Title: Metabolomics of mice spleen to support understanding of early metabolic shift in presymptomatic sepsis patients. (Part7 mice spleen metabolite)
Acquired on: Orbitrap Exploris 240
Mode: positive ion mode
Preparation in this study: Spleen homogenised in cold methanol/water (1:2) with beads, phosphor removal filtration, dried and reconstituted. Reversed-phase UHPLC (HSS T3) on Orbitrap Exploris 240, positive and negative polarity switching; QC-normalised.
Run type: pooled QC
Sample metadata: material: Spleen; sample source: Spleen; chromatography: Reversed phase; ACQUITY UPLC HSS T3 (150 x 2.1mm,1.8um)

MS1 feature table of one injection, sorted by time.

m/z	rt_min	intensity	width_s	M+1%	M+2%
974.802	5.60	4.3e5	3	-	-
393.250	5.60	4.1e5	3	-	-
72.081	5.60	3.9e5	5	-	-
972.810	5.60	3.9e5	3	-	-
639.383	5.60	3.1e5	3	-	-
783.435	5.60	2.8e5	3	-	-
646.373	5.61	2.1e6	3	61	-
646.540	5.61	1.8e6	3	-	-
786.430	5.61	1.2e6	3	-	-
424.230	5.61	1.2e6	3	-	-
778.450	5.61	9.6e5	3	-	-
786.229	5.61	8.7e5	3	-	-
780.042	5.61	8.7e5	3	18	-
778.249	5.61	7.9e5	4	-	-
646.874	5.61	7.8e5	4	-	-
646.207	5.61	7.5e5	4	29	-
86.162	5.61	7.5e5	3	-	-
778.650	5.61	7.2e5	3	-	-
786.631	5.61	6.7e5	4	-	-
364.209	5.61	6.2e5	3	-	-
473.308	5.61	6.2e5	3	-	-
417.246	5.61	5.9e5	3	-	-
779.642	5.61	5.9e5	4	-	-
602.388	5.61	5.2e5	2	-	-
304.150	5.61	5.2e5	3	-	-
780.244	5.61	5.2e5	4	-	-
786.831	5.61	4.9e5	5	-	-
778.048	5.61	4.9e5	4	36	-
778.850	5.61	4.3e5	3	-	-
320.195	5.61	4.0e5	3	-	-
780.445	5.61	3.9e5	4	-	-
972.560	5.61	3.7e5	3	73	-
730.635	5.61	3.3e5	3	-	-
582.266	5.61	3.2e5	3	-	-
86.228	5.61	2.9e5	3	-	-
86.139	5.61	2.8e5	3	-	-
509.306	5.62	2.2e6	3	26	-
213.160	5.62	1.6e6	3	-	-
393.733	5.62	1.4e6	3	36	-
310.174	5.62	8.8e5	3	-	-
562.316	5.62	5.8e5	3	47	-
542.329	5.62	4.0e5	3	-	-
730.836	5.62	3.3e5	3	-	-
800.851	5.63	1.2e6	3	49	-
801.652	5.63	1.2e6	3	-	-
282.142	5.63	5.8e5	3	-	-
406.201	5.63	4.7e5	3	43	-
630.009	5.63	4.6e5	3	73	-
242.150	5.63	4.6e5	3	-	-
545.306	5.63	3.6e5	3	-	-
749.183	5.63	3.5e5	3	-	-
804.055	5.63	3.4e5	5	-	-
801.251	5.64	2.5e6	3	-	-
496.256	5.64	2.4e6	3	53	-
801.051	5.64	2.0e6	3	16	-
801.452	5.64	1.9e6	3	-	-
283.129	5.64	1.8e6	3	-	-
485.359	5.64	1.6e6	3	31	-
384.685	5.64	1.0e6	3	36	-
671.135	5.64	8.8e5	3	46	-
442.199	5.64	8.3e5	3	43	-
670.884	5.64	7.2e5	3	104	-
157.133	5.64	7.1e5	3	-	-
318.166	5.64	6.8e5	4	-	-
316.212	5.64	6.6e5	3	-	-
685.391	5.64	5.3e5	3	-	-
225.121	5.64	5.0e5	3	-	-
321.099	5.64	4.8e5	3	-	-
522.294	5.64	4.7e5	3	78	-
803.855	5.64	4.7e5	3	-	-
796.430	5.64	4.4e5	3	-	-
667.710	5.64	4.1e5	3	66	-
312.153	5.64	3.3e5	3	-	-
894.177	5.64	3.3e5	3	148	-
667.878	5.64	3.3e5	4	-	-
685.140	5.64	3.1e5	3	127	-
789.843	5.64	2.8e5	3	-	-
275.100	5.65	3.0e6	3	-	-
786.048	5.65	2.2e6	3	-	-
785.246	5.65	2.1e6	4	51	-
320.182	5.65	2.1e6	3	16	-
505.229	5.65	1.9e6	2	-	-
136.076	5.65	1.9e6	3	-	-
399.266	5.65	1.4e6	3	37	-
342.164	5.65	1.1e6	3	-	-
290.171	5.65	9.6e5	3	-	-
688.894	5.65	9.0e5	3	-	-
689.145	5.65	7.2e5	3	-	-
347.177	5.65	6.0e5	3	43	-
654.873	5.65	5.9e5	3	-	-
788.450	5.65	5.3e5	3	-	-
654.706	5.65	5.3e5	4	102	-
236.092	5.65	4.9e5	3	-	-
284.160	5.65	4.6e5	3	-	-
340.198	5.65	3.6e5	4	-	-
796.230	5.65	3.6e5	5	-	-
788.250	5.65	3.4e5	3	-	-
504.297	5.65	3.1e5	3	-	-
655.209	5.65	3.1e5	3	-	-
796.029	5.65	3.1e5	3	-	-
796.631	5.65	2.9e5	3	-	-
302.196	5.66	1.9e6	3	-	-
331.234	5.66	1.5e6	3	-	-
542.837	5.66	9.1e5	3	55	-
688.644	5.66	5.2e5	3	-	-
475.288	5.66	4.5e5	3	-	-
850.748	5.66	3.9e5	3	-	-
850.498	5.66	3.6e5	3	75	-
692.043	5.67	2.7e6	3	113	-
286.176	5.67	1.7e6	3	-	-
89.060	5.67	1.1e6	4	-	-
324.192	5.67	1.0e6	3	-	-
319.140	5.67	9.8e5	3	-	-
133.086	5.67	8.5e5	3	-	-
306.179	5.67	8.4e5	3	-	-
379.209	5.67	5.6e5	2	-	-
345.213	5.67	4.8e5	5	-	-
303.132	5.67	4.8e5	3	-	-
547.309	5.67	4.3e5	3	-	-
519.535	5.67	3.5e5	3	-	-
637.821	5.67	3.4e5	3	-	-
472.780	5.67	2.9e5	3	54	-
241.116	5.69	3.0e6	3	-	-
359.240	5.69	2.0e6	3	-	-
401.287	5.69	1.7e6	3	17	-
536.804	5.69	1.7e6	4	64	-
132.102	5.69	1.3e6	6	-	-
173.128	5.69	1.1e6	3	-	-
201.123	5.69	9.5e5	3	-	-
217.105	5.69	6.8e5	3	-	-
317.210	5.69	5.9e5	3	47	-
382.245	5.69	5.6e5	3	-	-
475.312	5.69	5.2e5	3	-	-
449.790	5.69	4.9e5	3	-	-
274.176	5.69	4.7e5	3	-	-
189.123	5.69	4.6e5	3	-	-
398.142	5.69	4.4e5	3	-	-
177.112	5.69	3.8e5	3	-	-
608.315	5.69	3.6e5	3	109	-
294.145	5.69	3.3e5	3	-	-
479.499	5.69	3.2e5	3	-	-
301.116	5.69	3.2e5	9	-	-
354.166	5.69	3.2e5	3	-	-
343.198	5.69	2.8e5	5	-	-
292.133	5.70	2.0e6	3	-	-
947.047	5.70	1.8e6	3	84	-
496.628	5.70	1.1e6	3	95	-
401.240	5.70	1.0e6	3	-	-
631.868	5.70	7.8e5	3	95	-
346.137	5.70	7.3e5	3	-	-
357.213	5.70	6.1e5	4	-	-
768.823	5.70	4.9e5	3	-	-
769.024	5.70	4.8e5	3	-	-
762.637	5.70	4.7e5	3	-	-
744.438	5.70	4.7e5	3	78	-
631.701	5.70	4.5e5	4	158	-
331.198	5.70	4.1e5	3	-	-
296.653	5.70	3.9e5	3	-	-
358.205	5.70	3.8e5	4	64	-
761.044	5.70	3.7e5	3	-	-
501.315	5.70	3.7e5	3	-	-
760.843	5.70	3.6e5	3	-	-
319.059	5.70	3.2e5	3	-	-
769.224	5.70	3.1e5	3	-	-
84.227	5.70	2.9e5	3	-	-
84.250	5.70	2.8e5	3	-	-
345.250	5.71	4.9e5	3	-	-
351.166	5.71	4.5e5	3	-	-
418.907	5.71	4.4e5	3	75	-
437.250	5.71	3.5e5	3	-	-
761.244	5.71	3.5e5	3	-	-
762.435	5.71	3.2e5	4	-	-
608.972	5.72	2.9e5	3	100	-
717.878	5.72	2.9e5	3	-	-
233.150	5.73	2.1e6	3	11	-
318.202	5.73	1.6e6	3	-	-
478.807	5.73	4.2e5	3	-	-
515.283	5.73	4.0e5	4	-	-
565.259	5.73	3.8e5	3	-	-
213.160	5.73	3.8e5	4	-	-
768.040	5.74	2.7e6	3	-	-
72.081	5.74	2.7e6	3	-	-
960.049	5.74	2.6e6	3	-	-
768.241	5.74	2.5e6	3	-	-
959.798	5.74	2.4e6	3	77	-
768.441	5.74	2.3e6	3	-	-
225.121	5.74	1.8e6	3	-	-
778.451	5.74	1.6e6	3	-	-
784.046	5.74	1.6e6	3	-	-
268.127	5.74	1.5e6	3	-	-
229.118	5.74	1.5e6	3	-	-
778.249	5.74	1.5e6	3	-	-
783.845	5.74	1.4e6	4	-	-
783.644	5.74	1.3e6	3	-	-
768.642	5.74	1.3e6	3	-	-
778.652	5.74	1.3e6	3	-	-
767.840	5.74	1.2e6	3	39	-
959.547	5.74	1.1e6	3	94	-
317.161	5.74	9.2e5	3	-	-
104.071	5.74	8.7e5	3	-	-
784.246	5.74	8.3e5	3	-	-
783.444	5.74	7.7e5	3	59	-
228.134	5.74	7.4e5	3	-	-
778.854	5.74	7.2e5	3	-	-
778.049	5.74	6.9e5	3	31	-
406.274	5.74	6.7e5	3	-	-
405.271	5.74	6.5e5	3	-	-
562.315	5.74	5.8e5	3	58	-
972.812	5.74	4.2e5	5	-	-
346.197	5.74	4.2e5	3	-	-
352.198	5.74	3.9e5	3	-	-
475.746	5.74	3.8e5	3	-	-
212.092	5.74	3.6e5	3	-	-
640.368	5.74	3.2e5	3	-	-
450.260	5.74	3.1e5	3	-	-
617.651	5.74	3.1e5	3	89	-
430.303	5.74	3.1e5	7	-	-
648.710	5.74	3.0e5	3	85	-
305.171	5.74	2.8e5	3	-	-
384.772	5.75	1.3e6	3	49	-
652.709	5.75	6.7e5	4	74	-
654.029	5.75	6.1e5	3	98	-
373.281	5.75	5.7e5	5	24	-
308.158	5.75	5.6e5	3	-	-
972.560	5.75	5.0e5	3	62	-
630.350	5.75	4.9e5	3	129	-
788.048	5.75	4.4e5	4	45	-
256.850	5.75	3.5e5	3	-	-
450.009	5.75	3.5e5	3	-	-
456.762	5.75	2.9e5	4	49	-
428.256	5.75	2.9e5	3	-	-
883.527	5.76	3.0e6	3	89	-
799.458	5.76	2.9e6	3	57	-
607.327	5.76	2.8e6	3	96	-
442.518	5.76	2.5e6	3	-	-
442.267	5.76	2.4e6	3	61	-
596.681	5.76	2.0e6	3	89	-
582.300	5.76	1.5e6	3	31	-
606.992	5.76	1.4e6	3	-	-
810.443	5.76	7.5e5	3	-	-
788.249	5.76	7.1e5	3	21	-
614.653	5.76	6.8e5	3	80	-
667.051	5.76	6.7e5	3	-	-
804.255	5.76	6.5e5	3	-	-
803.853	5.76	6.4e5	3	-	-
810.643	5.76	6.2e5	3	-	-
804.054	5.76	6.1e5	3	-	-
443.019	5.76	6.0e5	3	-	-
804.456	5.76	5.8e5	4	-	-
788.650	5.76	5.3e5	3	-	-
810.243	5.76	4.6e5	3	-	-
802.663	5.76	4.5e5	3	-	-
425.222	5.76	4.0e5	2	54	-
233.095	5.76	3.9e5	3	-	-
802.863	5.76	3.9e5	3	-	-
456.293	5.76	3.4e5	3	-	-
614.318	5.76	3.3e5	3	-	-
88.874	5.76	3.2e5	3	-	-
602.004	5.76	3.1e5	3	-	-
485.236	5.76	3.1e5	3	-	-
416.287	5.76	2.9e5	3	-	-
65.596	5.76	2.8e5	3	-	-
666.717	5.77	1.4e6	3	-	-
162.076	5.77	1.1e6	3	-	-
666.550	5.77	9.0e5	3	74	-
788.450	5.77	9.0e5	3	-	-
275.124	5.77	8.7e5	3	-	-
311.124	5.77	4.5e5	2	-	-
802.463	5.77	4.5e5	3	-	-
666.384	5.77	4.3e5	3	-	-
804.657	5.77	3.5e5	3	-	-
788.850	5.77	3.0e5	3	-	-
359.229	5.77	3.0e5	3	-	-
595.325	5.78	1.7e6	3	57	-
412.219	5.78	9.5e5	3	-	-
283.126	5.78	9.2e5	3	-	-
360.213	5.78	6.0e5	3	-	-
401.287	5.78	3.8e5	3	-	-
446.273	5.78	3.0e5	3	-	-
466.751	5.78	2.8e5	3	-	-
282.142	5.80	2.0e6	3	11	-
242.100	5.80	1.6e6	3	-	-
373.208	5.80	7.9e5	3	-	-
567.293	5.80	5.0e5	3	-	-
393.225	5.80	4.8e5	3	-	-
614.944	5.80	3.2e5	3	-	-
202.107	5.80	3.1e5	3	-	-
615.144	5.80	2.9e5	3	-	-
571.314	5.80	2.8e5	4	71	-
259.105	5.81	2.3e6	3	14	-
473.240	5.81	1.8e6	3	-	-
240.079	5.81	1.1e6	3	-	-
643.341	5.81	5.9e5	3	-	-
482.765	5.81	4.3e5	3	-	-
352.187	5.81	4.1e5	3	-	-
269.159	5.81	3.7e5	5	-	-
530.293	5.81	3.5e5	3	-	-
337.048	5.81	3.2e5	3	-	-
275.079	5.81	2.8e5	3	-	-
404.229	5.82	1.2e6	3	25	-
460.751	5.82	1.2e6	3	43	-
333.156	5.82	9.2e5	3	-	-
379.197	5.82	7.5e5	3	-	-
927.043	5.82	5.9e5	3	103	-
384.115	5.82	5.1e5	3	-	-
104.053	5.82	4.9e5	3	-	-
388.219	5.82	4.8e5	3	-	-
544.235	5.82	4.8e5	3	-	-
331.198	5.82	4.7e5	3	-	-
373.256	5.82	3.9e5	3	-	-
316.187	5.82	3.1e5	7	-	-
136.076	5.83	1.8e6	3	-	-
400.198	5.83	1.4e6	5	22	-
218.079	5.83	1.0e6	3	-	-
137.060	5.83	1.0e6	3	-	-
464.025	5.83	6.5e5	3	52	-
414.253	5.83	5.6e5	3	-	-
464.276	5.83	5.4e5	3	-	-
636.337	5.83	4.4e5	3	108	-
147.044	5.83	4.2e5	3	-	-
625.692	5.83	3.4e5	3	105	-
665.864	5.83	3.4e5	3	127	-
810.454	5.83	3.2e5	3	95	-
206.139	5.83	3.1e5	4	-	-
420.235	5.83	3.1e5	3	-	-
68.708	5.83	2.9e5	3	-	-
782.252	5.84	2.7e6	3	13	-
782.653	5.84	2.5e6	3	-	-
297.145	5.84	1.7e6	3	-	-
143.118	5.84	1.6e6	3	-	-
782.051	5.84	1.6e6	3	50	-
404.193	5.84	1.5e6	3	23	-
782.854	5.84	1.4e6	3	-	-
211.105	5.84	7.5e5	3	-	-
460.027	5.84	6.5e5	3	-	-
288.192	5.84	6.4e5	5	13	-
460.277	5.84	5.7e5	3	-	-
919.046	5.84	5.3e5	3	96	-
666.116	5.84	4.1e5	3	69	-
758.442	5.84	4.1e5	3	-	-
171.113	5.84	3.9e5	3	-	-
705.392	5.84	3.6e5	3	191	-
620.363	5.84	3.4e5	3	-	-
431.219	5.85	2.5e6	3	41	-
247.129	5.85	2.2e6	3	-	-
245.090	5.85	1.0e6	3	-	-
308.158	5.85	8.6e5	4	16	-
391.255	5.85	8.6e5	2	-	-
468.275	5.85	7.6e5	4	57	-
398.228	5.85	4.5e5	3	-	-
254.094	5.85	3.9e5	3	-	-
546.288	5.85	3.6e5	3	-	-
413.238	5.85	3.4e5	4	-	-
802.261	5.85	3.2e5	3	-	-
345.213	5.85	2.9e5	3	-	-
439.255	5.85	2.9e5	3	-	-
425.239	5.86	1.6e6	3	-	-
204.136	5.86	8.8e5	3	-	-
104.071	5.86	7.7e5	3	-	-
595.344	5.86	7.6e5	3	-	-
802.862	5.86	7.2e5	3	-	-
802.662	5.86	6.8e5	4	-	-
853.162	5.86	6.2e5	3	111	-
802.463	5.86	5.6e5	4	-	-
886.844	5.86	5.0e5	3	154	-
300.155	5.86	4.1e5	3	-	-
384.716	5.86	3.8e5	6	44	-
803.063	5.86	3.7e5	3	-	-
510.290	5.86	3.5e5	3	-	-
217.118	5.86	3.2e5	3	-	-
526.964	5.86	3.0e5	3	-	-
173.092	5.86	3.0e5	5	-	-
185.128	5.87	2.2e6	3	-	-
661.321	5.87	1.7e6	3	-	-
274.176	5.87	1.2e6	3	-	-
303.064	5.87	7.9e5	3	-	-
241.095	5.87	7.4e5	3	-	-
459.190	5.87	7.3e5	3	-	-
401.287	5.87	5.8e5	3	-	-
373.244	5.87	5.1e5	3	-	-
320.164	5.87	5.1e5	3	-	-
344.181	5.87	3.5e5	3	-	-
737.396	5.87	2.9e5	3	-	-
642.043	5.88	2.3e6	3	104	-
435.281	5.88	1.2e6	3	-	-
585.851	5.88	7.1e5	3	47	-
531.775	5.88	6.0e5	3	47	-
235.111	5.88	4.5e5	3	-	-
655.575	5.88	4.4e5	3	-	-
502.298	5.88	3.5e5	3	-	-
655.799	5.88	2.8e5	3	-	-
255.131	5.89	2.2e6	3	-	-
306.145	5.89	1.8e6	3	-	-
384.772	5.89	1.7e6	3	37	-
502.257	5.89	8.8e5	3	58	-
290.171	5.89	7.4e5	3	-	-
215.139	5.89	7.3e5	3	-	-
256.850	5.89	4.5e5	2	-	-
300.217	5.89	4.0e5	3	-	-
187.144	5.89	3.4e5	3	-	-
